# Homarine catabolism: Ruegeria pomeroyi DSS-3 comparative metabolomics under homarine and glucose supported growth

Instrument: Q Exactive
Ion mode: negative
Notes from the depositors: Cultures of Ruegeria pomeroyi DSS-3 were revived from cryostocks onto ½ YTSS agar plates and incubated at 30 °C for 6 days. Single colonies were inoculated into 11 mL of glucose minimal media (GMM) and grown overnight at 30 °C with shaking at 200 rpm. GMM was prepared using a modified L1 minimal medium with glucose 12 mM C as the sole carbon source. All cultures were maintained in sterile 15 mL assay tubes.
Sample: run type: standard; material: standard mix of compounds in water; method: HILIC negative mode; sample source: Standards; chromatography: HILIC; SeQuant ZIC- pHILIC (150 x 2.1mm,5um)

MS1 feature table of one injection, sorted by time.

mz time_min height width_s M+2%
61.0090 21.15 8.1e4 14 -
174.0664 21.15 4.9e4 16 -
184.0621 21.15 4.5e4 18 -
226.8259 21.15 4.3e4 51 -
107.0432 21.16 1.8e5 69 -
151.0503 21.16 6.0e4 35 -
228.0888 21.16 5.3e4 7 -
61.0257 21.16 4.4e4 25 -
115.0056 21.16 3.9e4 9 -
123.9009 21.16 3.8e4 14 -
210.0781 21.16 3.7e4 19 -
204.0885 21.16 3.6e4 11 -
118.9409 21.16 3.1e4 20 -
82.0286 21.18 4.2e5 28 -
81.0445 21.18 4.1e5 17 -
141.0295 21.18 4.3e4 45 -
144.9745 21.18 3.6e4 12 -
183.0667 21.18 3.2e4 13 -
232.9241 21.19 4.4e4 10 -
200.0572 21.19 3.2e4 9 -
238.9483 21.21 4.8e4 28 -
134.9596 21.23 5.0e4 122 -
95.0602 21.23 4.2e4 15 -
162.0776 21.23 3.7e4 10 -
225.0888 21.24 4.3e4 18 -
158.0463 21.26 4.0e4 15 -
203.0933 21.26 3.7e4 19 -
134.9808 21.26 3.5e4 8 -
134.0461 21.27 3.5e4 39 -
81.0445 21.29 4.0e5 5 -
160.9091 21.29 6.6e4 34 -
162.0300 21.29 3.3e4 4 -
171.1381 21.31 5.8e4 11 -
61.0164 21.32 3.0e5 4 -
250.9474 21.32 3.5e4 8 -
71.0126 21.34 3.8e4 30 -
228.0887 21.35 5.2e4 11 -
135.0665 21.35 4.9e4 32 -
147.0302 21.35 4.2e4 19 -
92.0323 21.35 3.9e4 31 -
123.9218 21.35 3.4e4 16 -
174.0775 21.35 3.1e4 21 -
153.0296 21.35 3.1e4 8 -
156.9074 21.37 1.9e5 40 -
176.0458 21.37 5.0e4 34 -
180.0771 21.37 4.4e4 34 -
152.0344 21.37 4.1e4 16 -
132.0192 21.37 3.8e4 8 -
61.0167 21.39 2.2e5 5 -
194.9053 21.39 4.6e4 101 -
115.0501 21.39 4.0e4 26 -
140.9645 21.42 1.3e5 156 -
158.9078 21.42 7.9e4 29 -
238.9481 21.42 3.2e4 10 -
157.9083 21.43 5.0e4 26 -
248.9731 21.43 3.7e4 30 -
193.0724 21.45 6.2e4 15 -
214.0803 21.46 1.1e5 51 -
108.0384 21.46 5.8e4 18 -
182.0563 21.46 3.6e4 7 -
138.0662 21.50 1.7e5 27 -
137.0458 21.50 7.4e4 25 -
76.0027 21.50 5.6e4 34 -
99.0551 21.50 4.4e4 51 -
156.0558 21.51 4.5e4 18 -
176.0570 21.51 4.1e4 11 -
149.0347 21.51 4.0e4 14 -
203.0568 21.51 3.2e4 7 -
284.2678 21.53 3.2e4 9 -
142.0400 21.54 3.8e4 35 -
256.2363 21.58 5.9e4 57 -
206.9521 21.58 3.8e4 12 -
168.0406 21.58 3.5e4 11 -
61.0166 21.59 2.9e5 7 -
61.0083 21.62 5.8e4 22 -
116.9584 21.62 3.1e4 13 -
81.0445 21.64 4.0e5 10 -
61.0174 21.66 1.1e5 7 -
94.9918 21.69 3.4e5 20 -
61.0358 21.69 8.9e4 7 -
107.0370 21.69 4.8e4 21 -
248.9730 21.69 4.5e4 8 -
61.0267 21.69 4.2e4 7 -
238.9482 21.69 3.6e4 10 -
174.9538 21.70 4.7e4 8 -
82.0286 21.74 3.8e5 15 -
96.9762 21.74 1.5e5 62 -
144.9744 21.74 4.0e4 24 -
80.9639 21.77 4.1e5 4 -
61.0021 21.77 1.2e5 4 -
155.0453 21.77 4.0e4 13 -
122.0236 21.77 3.2e4 15 -
232.0835 21.77 3.1e4 5 -
131.0352 21.78 2.9e5 39 -
121.0508 21.78 2.6e5 57 -
125.0345 21.78 2.0e5 52 -
173.0460 21.78 9.6e4 14 -
203.0932 21.78 5.7e4 16 -
228.0886 21.78 5.6e4 25 -
141.0659 21.78 4.8e4 22 -
203.0568 21.78 4.6e4 17 -
177.0410 21.78 4.4e4 11 -
146.0543 21.78 4.2e4 21 -
165.0408 21.78 3.6e4 6 -
162.0300 21.78 3.3e4 6 -
147.0302 21.80 6.1e4 20 -
168.0405 21.80 6.1e4 20 -
230.1045 21.80 4.7e4 7 -
97.0031 21.80 4.6e4 20 -
102.0184 21.80 3.8e4 8 -
182.0561 21.80 3.4e4 13 -
214.9331 21.81 4.2e4 32 -
123.0382 21.81 4.0e4 9 -
149.0346 21.86 4.0e4 14 -
61.0359 21.88 8.7e4 44 -
185.0824 21.88 5.9e4 32 -
237.1241 21.88 4.3e4 7 -
112.9844 21.89 3.1e5 140 -
61.0086 21.91 6.6e4 8 -
146.0544 21.91 6.2e4 6 -
165.0406 21.91 5.8e4 13 -
61.0259 21.91 5.4e4 70 -
158.0463 21.91 5.1e4 59 -
174.9538 21.91 4.8e4 15 -
204.0886 21.91 4.8e4 32 -
200.0573 21.91 4.7e4 17 -
156.0558 21.91 4.6e4 14 -
228.0696 21.91 4.3e4 77 -
159.0302 21.91 4.1e4 45 -
153.0296 21.91 4.0e4 10 -
172.0508 21.91 3.6e4 11 -
167.0566 21.91 3.4e4 10 -
61.0269 21.93 5.3e4 8 -
258.9210 21.93 4.7e4 12 -
155.0453 21.93 3.9e4 8 -
255.1000 21.93 3.5e4 21 -
157.9084 21.93 3.1e4 17 -
117.0446 21.94 3.7e4 9 -
122.0348 21.96 4.2e5 63 -
210.0780 21.96 6.4e4 59 -
194.9052 21.96 3.8e4 22 -
61.0171 21.97 2.3e5 7 -
61.0368 21.97 6.0e4 10 -
79.0289 21.97 4.4e4 17 -
207.0881 21.97 4.0e4 9 -
115.0024 21.97 3.8e4 10 -
94.9918 21.99 3.7e5 7 -
68.9945 21.99 6.4e4 102 -
134.9808 21.99 3.8e4 28 -
246.9297 22.00 5.8e4 43 -
158.0351 22.00 4.6e4 25 -
112.0028 22.00 3.0e4 10 -
149.0539 22.02 4.5e4 15 -
61.0162 22.04 3.2e5 6 -
61.0088 22.04 6.6e4 19 -
248.9731 22.04 4.3e4 14 -
61.0043 22.05 6.3e4 18 -
237.1243 22.05 3.7e4 13 -
206.9519 22.05 3.6e4 10 -
61.0162 22.08 1.4e5 8 -
227.0573 22.08 3.9e4 30 -
154.9588 22.10 4.8e4 47 -
156.0406 22.10 4.1e4 21 -
82.9597 22.10 3.5e4 4 -
238.9482 22.12 5.8e4 40 -
147.0189 22.12 3.8e4 8 -
183.0669 22.13 4.8e4 66 -
166.9565 22.13 4.2e4 21 -
121.0508 22.15 3.2e5 17 -
188.0571 22.15 6.0e4 20 -
158.0351 22.15 4.8e4 15 -
149.0346 22.15 3.7e4 6 -
173.9566 22.16 5.6e4 92 -
232.9242 22.16 4.6e4 32 -
232.0835 22.16 3.5e4 16 -
115.0753 22.18 2.0e5 516 -
132.9832 22.18 1.2e5 70 -
107.0369 22.18 5.4e4 29 -
206.9519 22.18 4.3e4 21 -
200.0937 22.19 5.1e4 82 -
144.9745 22.19 3.9e4 29 -
207.0882 22.19 3.8e4 10 -
181.0723 22.19 3.2e4 10 -
203.0569 22.21 5.8e4 32 -
176.0459 22.21 5.5e4 49 -
99.0551 22.21 4.8e4 17 -
143.0353 22.21 3.9e4 11 -
174.0777 22.21 3.7e4 11 -
225.0891 22.21 3.3e4 11 -
96.9762 22.23 1.5e5 4 -
123.0300 22.23 3.5e4 14 -
94.9918 22.24 4.2e5 15 -
66.0085 22.24 3.6e5 8 -
125.0345 22.24 2.9e5 20 -
123.0552 22.24 2.7e5 112 -
114.0184 22.24 1.7e5 36 -
76.9868 22.24 1.7e5 5 -
94.0286 22.24 1.3e5 12 -
94.0034 22.24 1.3e5 6 -
176.0568 22.24 5.4e4 5 -
